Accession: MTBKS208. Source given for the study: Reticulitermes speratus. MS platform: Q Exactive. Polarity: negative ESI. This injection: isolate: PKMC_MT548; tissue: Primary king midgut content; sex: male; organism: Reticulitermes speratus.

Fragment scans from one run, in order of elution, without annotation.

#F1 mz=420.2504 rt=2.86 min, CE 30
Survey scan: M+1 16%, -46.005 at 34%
(51.0592, 3),(51.8948, 2),(57.9212, 2),(71.0070, 3),(87.9239, 3),(94.1016, 3),(101.0773, 3),(102.9473, 19),(103.9185, 11),(115.9190, 4),(118.9422, 5),(146.9371, 31),(174.9546, 5),(190.9273, 8),(204.9925, 4),(206.9706, 3),(218.8677, 5),(236.8791, 5),(239.0503, 3),(280.8680, 7),(352.8506, 5),(374.2443, 100),(375.2474, 19),(402.1201, 4)

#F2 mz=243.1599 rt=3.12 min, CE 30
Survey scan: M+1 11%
(63.9731, 3),(78.9578, 3),(115.9193, 4),(118.9646, 10),(122.8928, 4),(130.0253, 3),(146.9599, 100),(147.9636, 4),(152.9030, 9),(152.9789, 13),(166.9589, 4),(168.9747, 4),(174.9549, 98),(180.9743, 6),(181.1587, 37),(189.0069, 10),(196.9695, 21),(210.9501, 3),(222.2792, 3),(225.1490, 83),(226.1529, 9),(228.9597, 5),(243.1598, 76)

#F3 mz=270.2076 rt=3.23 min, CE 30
(52.0798, 2),(136.9840, 11),(152.9792, 25),(168.9742, 13),(180.9745, 53),(181.0102, 9),(182.9541, 6),(191.9569, 3),(196.9693, 47),(197.0047, 3),(209.1903, 36),(210.1936, 5),(210.9488, 9),(223.8406, 3),(223.9661, 5),(224.9646, 77),(224.9992, 16),(242.9755, 45),(252.1966, 8),(252.9938, 3),(253.1807, 32),(254.1850, 6),(270.2072, 100)

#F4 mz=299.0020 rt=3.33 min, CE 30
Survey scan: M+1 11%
(83.9928, 9),(99.9241, 40),(115.9191, 36),(116.9269, 14),(118.8625, 10),(136.9085, 25),(143.9508, 14),(144.9220, 35),(181.0108, 24),(181.8964, 25),(183.9121, 59),(187.9408, 100),(194.8229, 15),(197.0052, 15),(208.9667, 12),(209.0054, 46),(210.9477, 12),(218.9228, 16),(225.0013, 46),(231.9310, 35),(242.9326, 10),(252.9566, 19),(252.9960, 96),(270.9294, 12),(271.0064, 71),(272.0084, 13)

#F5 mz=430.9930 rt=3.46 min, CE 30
(821.0560, 70),(1631.5730, 95),(2015.4535, 82),(2339.0347, 85),(2908.2400, 100)

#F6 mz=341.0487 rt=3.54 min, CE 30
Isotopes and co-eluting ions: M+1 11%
(90.9323, 6),(91.0387, 9),(101.9506, 8),(102.9472, 23),(103.9185, 10),(104.0661, 6),(145.9393, 7),(146.9372, 36),(161.0029, 8),(190.9285, 7),(204.9547, 8),(204.9924, 19),(207.0631, 18),(210.9492, 17),(223.0585, 37),(224.8598, 14),(228.9601, 9),(229.8451, 7),(239.0535, 21),(251.0526, 54),(252.0559, 7),(254.9172, 7),(267.0479, 55),(268.8504, 14),(295.0424, 92),(296.0458, 9),(312.8392, 7),(313.0538, 100),(314.0568, 15),(327.6731, 8)

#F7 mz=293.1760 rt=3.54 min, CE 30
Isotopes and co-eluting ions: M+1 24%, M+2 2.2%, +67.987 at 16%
(71.0121, 5),(127.0749, 3),(134.9863, 2),(151.0756, 2),(178.9770, 3),(192.1144, 3),(207.1387, 6),(218.0947, 2),(220.1462, 49),(221.1540, 100),(222.1572, 12),(235.1338, 4),(236.1049, 100),(237.1087, 11),(293.1751, 9)

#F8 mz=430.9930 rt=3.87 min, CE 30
(480.6338, 59),(829.5458, 66),(997.2249, 75),(1104.6565, 72),(1202.2643, 67),(1746.8354, 80),(1911.2295, 74),(2576.9387, 94),(4559.0586, 100),(5048.1426, 90)

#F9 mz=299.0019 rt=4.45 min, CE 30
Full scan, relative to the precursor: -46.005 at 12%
(67.8894, 8),(87.8923, 8),(99.9243, 26),(115.9196, 21),(136.9086, 21),(144.9222, 11),(159.8430, 9),(181.0108, 35),(181.8961, 22),(183.9123, 46),(187.9411, 57),(194.8240, 13),(197.0066, 16),(208.9658, 10),(209.0062, 53),(210.9480, 17),(225.0005, 71),(231.9320, 21),(252.9959, 100),(253.9599, 12),(263.9542, 12),(270.9266, 12),(271.0058, 80)

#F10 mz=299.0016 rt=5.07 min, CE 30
(87.9843, 13),(99.9244, 11),(103.9187, 12),(115.9191, 23),(116.9265, 22),(136.9085, 14),(144.9218, 12),(165.0156, 13),(181.0107, 36),(181.8958, 25),(183.9119, 55),(187.9405, 60),(194.8223, 14),(197.0050, 16),(198.8458, 10),(209.0056, 58),(210.9489, 14),(225.0001, 73),(231.9294, 13),(241.8766, 16),(252.9575, 19),(252.9957, 100),(271.0067, 60)

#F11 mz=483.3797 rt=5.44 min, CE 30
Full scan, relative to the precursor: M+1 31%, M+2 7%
(87.9237, 2),(102.9472, 33),(103.9185, 5),(146.9372, 100),(147.9386, 5),(181.1586, 15),(190.9274, 43),(191.9284, 2),(225.1487, 27),(226.1526, 3),(451.3537, 48),(452.3567, 10)

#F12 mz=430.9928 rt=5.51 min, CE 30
(684.4692, 71),(1086.2671, 71),(1976.8066, 90),(2230.3064, 86),(2266.5310, 96),(2274.8840, 100),(2409.2522, 96),(4554.6782, 96)

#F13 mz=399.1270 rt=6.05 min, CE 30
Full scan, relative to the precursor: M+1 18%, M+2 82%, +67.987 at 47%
(96.9584, 21),(115.0445, 5),(145.1476, 7),(168.9372, 11),(212.9281, 27),(231.1895, 7),(240.8771, 5),(265.1476, 100),(266.1504, 15),(275.1801, 22),(319.1699, 70),(320.1735, 12),(336.9255, 6),(341.0916, 5),(353.1209, 8),(399.1254, 10)

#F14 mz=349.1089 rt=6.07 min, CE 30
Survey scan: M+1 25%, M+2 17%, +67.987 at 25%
(87.9238, 3),(96.9586, 18),(99.9242, 6),(103.9187, 7),(115.9189, 3),(146.9374, 4),(174.9548, 4),(252.9312, 2),(265.1476, 100),(266.1487, 6)

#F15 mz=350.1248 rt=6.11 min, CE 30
(87.9236, 4),(96.9587, 19),(99.9238, 4),(102.9474, 6),(103.9187, 9),(146.9374, 14),(161.0023, 7),(174.9534, 2),(204.9928, 12),(210.9606, 2),(265.1477, 100),(266.1508, 14),(266.9523, 3),(267.1430, 2),(321.8713, 4),(350.1261, 4)

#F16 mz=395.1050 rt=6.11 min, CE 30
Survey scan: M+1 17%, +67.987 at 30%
(96.9583, 23),(102.9472, 12),(103.9185, 5),(112.9832, 7),(136.9082, 12),(146.9378, 21),(174.9552, 14),(178.9771, 5),(180.8989, 4),(190.9271, 12),(261.9019, 5),(265.1476, 100),(266.1512, 10),(285.8390, 4),(304.8427, 4),(395.1046, 10)

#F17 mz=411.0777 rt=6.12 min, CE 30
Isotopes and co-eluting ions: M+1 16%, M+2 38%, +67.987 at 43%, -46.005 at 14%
(96.9586, 20),(146.9367, 3),(190.9273, 3),(252.8281, 2),(265.1477, 100),(266.1513, 12)

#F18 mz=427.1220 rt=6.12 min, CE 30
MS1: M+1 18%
(96.9585, 10),(103.9184, 8),(191.0875, 6),(206.9718, 12),(259.1861, 7),(265.1483, 34),(297.1508, 9),(303.1746, 17),(310.7591, 6),(347.1648, 100),(348.1683, 12),(410.2374, 6)

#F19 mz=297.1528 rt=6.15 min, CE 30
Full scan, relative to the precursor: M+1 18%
(81.0276, 2),(94.9934, 4),(103.9187, 2),(126.8784, 2),(144.9899, 5),(150.9258, 3),(166.9212, 2),(182.9536, 7),(183.0107, 11),(183.1381, 4),(190.9228, 2),(206.9166, 4),(210.9485, 2),(228.9594, 2),(236.0840, 2),(240.9218, 2),(257.1389, 2),(297.1524, 100)

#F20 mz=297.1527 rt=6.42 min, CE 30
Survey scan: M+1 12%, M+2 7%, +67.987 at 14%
(94.9933, 7),(99.9244, 3),(106.9909, 3),(138.9636, 3),(144.9907, 8),(150.9808, 3),(182.9537, 16),(183.0110, 10),(183.1377, 7),(190.9232, 4),(210.9496, 6),(228.9593, 6),(239.2678, 3),(297.1524, 100)

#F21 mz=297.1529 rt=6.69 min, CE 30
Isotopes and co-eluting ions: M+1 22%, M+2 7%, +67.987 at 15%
(94.9935, 4),(144.1259, 2),(144.9900, 5),(150.9255, 3),(168.9386, 3),(178.9218, 4),(182.9539, 11),(183.0104, 3),(183.1379, 9),(184.9423, 3),(185.9621, 3),(190.9216, 3),(206.9157, 3),(210.9486, 5),(216.0096, 4),(228.9579, 3),(297.1523, 100)

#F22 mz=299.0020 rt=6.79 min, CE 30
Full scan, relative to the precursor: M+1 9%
(78.9576, 9),(99.1013, 10),(99.9239, 11),(103.9190, 11),(115.9192, 26),(136.9079, 15),(143.9499, 13),(144.9216, 9),(178.9768, 10),(181.0101, 29),(181.8973, 12),(183.9117, 34),(187.9402, 34),(194.8235, 14),(197.0060, 23),(208.8395, 12),(209.0052, 48),(225.0010, 65),(228.8291, 12),(231.9312, 19),(252.9580, 14),(252.9967, 100),(253.9596, 18),(270.9280, 12),(271.0066, 90)

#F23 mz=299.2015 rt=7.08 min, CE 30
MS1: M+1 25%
(87.9244, 2),(99.9241, 6),(115.9189, 7),(136.9080, 6),(144.9223, 4),(165.0148, 3),(181.0105, 5),(181.8964, 5),(182.9525, 3),(183.9122, 12),(187.9409, 10),(194.8234, 2),(197.0058, 4),(209.0060, 11),(210.9487, 3),(224.1497, 2),(225.0009, 13),(225.0197, 2),(231.9312, 4),(252.9964, 23),(253.9610, 3),(253.9989, 4),(271.0071, 16),(272.0595, 2),(299.2011, 100)

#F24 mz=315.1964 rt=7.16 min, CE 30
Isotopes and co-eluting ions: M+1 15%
(68.9043, 5),(91.0387, 5),(115.9191, 7),(134.9868, 7),(145.1465, 5),(178.9764, 10),(187.9400, 8),(194.0490, 5),(200.9205, 8),(205.7600, 6),(269.3205, 7),(282.1623, 17),(284.8342, 5),(315.1964, 100)

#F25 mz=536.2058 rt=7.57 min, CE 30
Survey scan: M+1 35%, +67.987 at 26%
(103.9185, 6),(174.9550, 6),(407.6938, 2),(427.1541, 3),(442.1806, 6),(443.2065, 4),(443.5005, 2),(444.2044, 4),(445.2040, 100),(446.2098, 3),(447.2180, 6),(460.1893, 6),(462.2174, 17),(463.2181, 16),(476.1831, 3),(477.1932, 12),(478.2006, 7),(489.2136, 6),(490.2043, 27),(491.2093, 64),(536.2066, 40)

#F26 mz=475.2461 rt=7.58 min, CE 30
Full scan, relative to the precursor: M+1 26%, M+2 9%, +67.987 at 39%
(61.9873, 2),(146.9375, 2),(180.9883, 4),(190.9282, 2),(218.8667, 2),(230.9861, 5),(391.2332, 4),(391.2846, 100),(392.2882, 23),(454.1134, 2),(475.2451, 18)

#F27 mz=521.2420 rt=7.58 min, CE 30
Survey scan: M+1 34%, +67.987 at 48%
(71.0123, 3),(72.9306, 2),(103.9187, 5),(115.9066, 2),(128.0338, 5),(146.9369, 4),(159.8725, 3),(220.9573, 3),(240.0500, 3),(249.0668, 6),(307.8572, 5),(429.2320, 5),(447.2416, 18),(448.2457, 6),(475.2369, 100),(476.2386, 25),(484.9678, 3)

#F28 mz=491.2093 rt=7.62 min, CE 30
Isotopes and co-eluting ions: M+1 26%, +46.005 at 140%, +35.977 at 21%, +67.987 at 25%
(78.9579, 2),(96.9587, 3),(96.9683, 12),(134.1604, 3),(146.9364, 3),(175.9026, 3),(232.7567, 3),(306.1805, 3),(445.2030, 100),(446.2068, 27),(447.2164, 5),(461.1982, 3),(463.2126, 17),(464.2181, 4),(477.1940, 9),(491.2079, 36)

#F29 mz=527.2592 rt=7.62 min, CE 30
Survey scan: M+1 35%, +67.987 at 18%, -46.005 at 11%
(81.9858, 5),(85.0709, 5),(96.9588, 9),(96.9679, 10),(103.9181, 7),(112.9840, 21),(391.2842, 100),(392.2867, 17),(435.1777, 6),(459.2718, 72),(460.2736, 21),(481.1800, 53),(481.2551, 10),(482.1837, 21),(508.2525, 10)

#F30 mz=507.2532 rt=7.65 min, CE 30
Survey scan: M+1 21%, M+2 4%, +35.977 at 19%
(267.2139, 1),(326.1160, 1),(388.4638, 1),(419.2724, 1),(438.1440, 1),(460.2632, 1),(461.2491, 6),(463.2631, 5),(507.2529, 100)

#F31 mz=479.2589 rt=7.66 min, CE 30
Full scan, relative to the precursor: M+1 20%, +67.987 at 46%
(91.0387, 40),(174.9543, 10),(197.1947, 7),(198.9206, 7),(249.0669, 65),(341.1128, 17),(461.2472, 8),(479.2580, 100)

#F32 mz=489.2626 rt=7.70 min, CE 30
(67.9221, 9),(78.9575, 19),(96.9583, 16),(96.9681, 79),(102.9472, 34),(116.9986, 11),(138.9677, 12),(146.9373, 100),(162.9815, 13),(174.9546, 19),(190.9274, 49),(206.9723, 19),(320.3461, 13),(372.8882, 12),(443.2125, 15),(482.5576, 12)

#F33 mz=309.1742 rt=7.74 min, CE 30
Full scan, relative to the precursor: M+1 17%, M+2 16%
(78.9578, 1),(79.9556, 1),(87.9235, 2),(96.9586, 26),(102.9473, 6),(103.9188, 6),(118.9421, 1),(122.9736, 1),(134.9867, 5),(146.9373, 13),(159.8837, 1),(174.8771, 3),(178.9765, 7),(190.9272, 2),(193.8598, 2),(212.8789, 2),(216.9155, 2),(218.8681, 2),(236.8780, 3),(241.8882, 1),(246.9084, 1),(262.9232, 1),(280.8686, 1),(309.1738, 100)

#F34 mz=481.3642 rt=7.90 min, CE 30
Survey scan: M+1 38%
(75.0048, 49),(88.9116, 53),(102.9467, 46),(146.9371, 75),(158.8418, 49),(204.9898, 66),(435.3559, 100)

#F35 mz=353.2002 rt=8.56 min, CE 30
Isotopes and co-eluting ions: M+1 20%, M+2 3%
(61.9869, 3),(79.9558, 2),(87.9239, 2),(96.9586, 23),(102.9470, 9),(103.9187, 8),(118.9419, 2),(146.9373, 13),(162.9304, 2),(163.9272, 8),(174.8773, 2),(183.9126, 6),(190.9276, 4),(204.9934, 3),(207.9184, 2),(239.9030, 2),(257.9139, 4),(276.8324, 2),(278.8694, 2),(353.1999, 100)

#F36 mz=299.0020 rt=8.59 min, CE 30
(99.9240, 29),(103.9185, 9),(115.9191, 20),(144.9223, 11),(165.0153, 17),(169.7988, 9),(178.9758, 9),(181.0113, 30),(181.8967, 18),(182.9358, 9),(182.9540, 13),(183.9124, 42),(187.9408, 60),(197.0058, 11),(209.0057, 58),(210.9487, 15),(223.1337, 10),(225.0011, 67),(231.9317, 15),(234.0601, 10),(242.9325, 10),(252.9963, 100),(270.9286, 14),(271.0063, 86)

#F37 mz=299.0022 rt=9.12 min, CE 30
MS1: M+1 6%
(69.8977, 7),(99.9240, 22),(103.1015, 7),(103.9183, 7),(104.0349, 7),(105.8455, 7),(115.9193, 14),(136.9087, 10),(143.9499, 9),(144.9196, 9),(165.0164, 12),(166.9094, 9),(181.0107, 32),(181.8962, 23),(183.9126, 40),(187.9405, 42),(197.0058, 14),(208.9684, 8),(209.0066, 57),(210.9492, 16),(224.9635, 9),(225.0008, 61),(231.9297, 17),(235.1999, 9),(252.9961, 100),(253.9597, 12),(271.0064, 75),(271.9281, 8)

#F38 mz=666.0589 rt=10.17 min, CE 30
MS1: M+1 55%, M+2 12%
(74.0057, 2),(74.0096, 4),(99.9243, 3),(196.8904, 3),(504.1472, 3),(652.0575, 5),(653.0511, 4),(666.0591, 100)

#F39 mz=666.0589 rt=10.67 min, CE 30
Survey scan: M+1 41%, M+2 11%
(74.0098, 4),(82.0354, 2),(102.9469, 3),(146.9375, 5),(184.0387, 5),(210.2695, 3),(249.0552, 3),(303.1566, 3),(358.9995, 5),(622.2006, 3),(652.0595, 8),(666.0580, 100)

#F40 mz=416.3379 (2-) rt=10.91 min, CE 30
(62.2458, 19),(63.3249, 20),(69.4938, 22),(72.3087, 22),(86.4944, 25),(87.8597, 22),(88.1625, 23),(91.5757, 100),(112.9843, 27),(113.5621, 22),(164.2426, 24),(167.9832, 26),(175.0891, 30),(201.2610, 25),(216.6676, 29),(290.4614, 28),(331.8715, 29),(348.4468, 26),(503.4724, 26),(639.4351, 29),(708.5344, 36)
